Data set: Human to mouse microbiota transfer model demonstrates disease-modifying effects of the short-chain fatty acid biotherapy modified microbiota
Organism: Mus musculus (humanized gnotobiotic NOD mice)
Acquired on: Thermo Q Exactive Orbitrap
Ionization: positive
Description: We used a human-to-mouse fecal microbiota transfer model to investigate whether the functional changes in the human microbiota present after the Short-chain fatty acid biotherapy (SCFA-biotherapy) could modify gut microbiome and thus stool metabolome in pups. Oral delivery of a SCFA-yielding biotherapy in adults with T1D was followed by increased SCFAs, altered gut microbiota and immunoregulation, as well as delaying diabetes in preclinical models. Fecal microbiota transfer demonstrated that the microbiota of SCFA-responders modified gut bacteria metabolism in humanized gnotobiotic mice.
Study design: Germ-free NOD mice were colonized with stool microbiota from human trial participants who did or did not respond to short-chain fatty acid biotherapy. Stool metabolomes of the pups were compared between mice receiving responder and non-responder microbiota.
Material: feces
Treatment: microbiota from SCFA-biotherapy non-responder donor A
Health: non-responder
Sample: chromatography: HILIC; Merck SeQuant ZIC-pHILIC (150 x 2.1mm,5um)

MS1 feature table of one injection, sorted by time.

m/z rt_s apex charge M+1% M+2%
273.1587 1024 1.2e6 - - -
399.2257 1025 2.5e6 - - -
345.1640 1025 1.6e6 - - -
654.2456 1025 1.6e6 - - -
362.1698 1025 1.2e6 - - -
685.2589 1026 1.4e6 - - -
341.1441 1027 1.2e6 - - -
395.0739 1027 1.0e6 - - -
490.1804 1028 1.5e6 - - -
349.1360 1029 4.4e6 - - -
516.2051 1029 1.7e6 - - -
338.1748 1029 1.1e6 2 34 -
359.1162 1029 1.0e6 - - -
293.1714 1031 4.9e6 1 15 -
705.1853 1031 1.9e6 1 26 -
816.2989 1031 1.9e6 1 39 14
544.3104 1032 1.9e6 1 24 -
369.1786 1032 1.5e6 1 37 81
684.2560 1033 4.4e6 - - -
391.1820 1033 1.9e6 - - -
485.8190 1033 1.2e6 - - -
222.1089 1037 4.2e6 1 7 -
352.1145 1037 1.7e6 - - -
198.1131 1037 1.4e6 - - -
387.1622 1037 1.0e6 - - -
344.1560 1039 2.6e6 - - -
846.3090 1040 2.7e6 1 37 -
176.1287 1040 1.4e6 - - -
334.1288 1040 1.0e6 - - -
365.1674 1041 2.9e6 1 14 -
453.2062 1041 2.2e6 - - -
277.1517 1042 3.2e6 - - -
326.1442 1042 1.3e6 - - -
347.1223 1044 3.0e6 - - -
422.1702 1044 2.0e6 - - -
978.3521 1044 1.5e6 1 42 -
277.1764 1045 2.5e6 - - -
313.1393 1045 1.2e6 - - -
367.1446 1046 2.1e6 - - -
350.1815 1046 1.0e6 - - -
400.2080 1047 2.4e6 1 30 -
425.2145 1047 1.6e6 - - -
327.1547 1047 1.2e6 - - -
310.1694 1048 3.7e6 - - -
329.1570 1048 2.0e6 - - -
331.1479 1048 1.3e6 - - -
162.0765 1050 3.0e6 - - -
660.2463 1050 1.9e6 2 47 -
178.1079 1050 1.8e6 - - -
346.1767 1051 3.0e6 - - -
359.2175 1051 1.8e6 - - -
386.1913 1051 1.1e6 - - -
383.1239 1052 2.9e6 1 23 -
299.1723 1052 2.4e6 1 19 -
1008.3628 1052 1.9e6 1 41 19
160.0973 1054 3.7e6 - - -
291.1555 1056 5.2e6 1 14 -
200.0560 1056 1.1e6 - - -
224.1134 1057 3.6e6 1 8 -
267.1569 1057 1.1e6 - - -
741.2725 1058 1.8e6 - - -
390.1998 1059 2.6e6 1 17 -
322.1806 1059 1.0e6 - - -
243.0747 1060 2.4e6 - - -
553.2248 1062 9.9e5 - - -
227.1009 1064 1.6e6 - - -
335.1594 1064 1.4e6 - - -
675.2506 1065 1.2e6 1 31 -
741.7743 1065 1.1e6 2 57 -
388.1833 1066 1.2e6 - - -
438.2083 1066 9.9e5 - - -
228.6143 1068 1.9e6 - - -
359.1673 1069 1.2e6 - - -
456.2205 1070 4.7e6 - - -
391.1834 1070 1.8e6 - - -
822.2997 1073 1.2e6 - - -
237.1602 1073 9.8e5 - - -
457.2245 1074 1.1e6 - - -
381.1077 1074 1.1e6 - - -
148.1103 1075 1.3e6 - - -
295.2019 1076 1.7e6 - - -
379.1831 1076 1.2e6 - - -
249.1448 1076 1.2e6 - - -
190.1079 1078 1.6e6 - - -
166.1231 1078 1.4e6 - - -
756.2768 1079 1.6e6 - - -
116.0821 1080 2.3e6 - - -
475.3261 1080 1.0e6 - - -
351.1763 1081 4.7e6 1 18 -
148.1432 1081 3.3e6 - - -
148.1567 1081 3.1e6 - - -
148.1140 1081 2.9e6 - - -
148.1211 1082 4.7e6 - - -
348.1925 1082 2.3e6 1 22 -
148.1495 1082 2.3e6 - - -
381.1872 1082 1.2e6 - - -
295.1506 1083 1.1e6 - - -
149.1310 1085 2.5e6 - - -
324.6793 1085 2.2e6 - - -
307.1774 1085 1.7e6 - - -
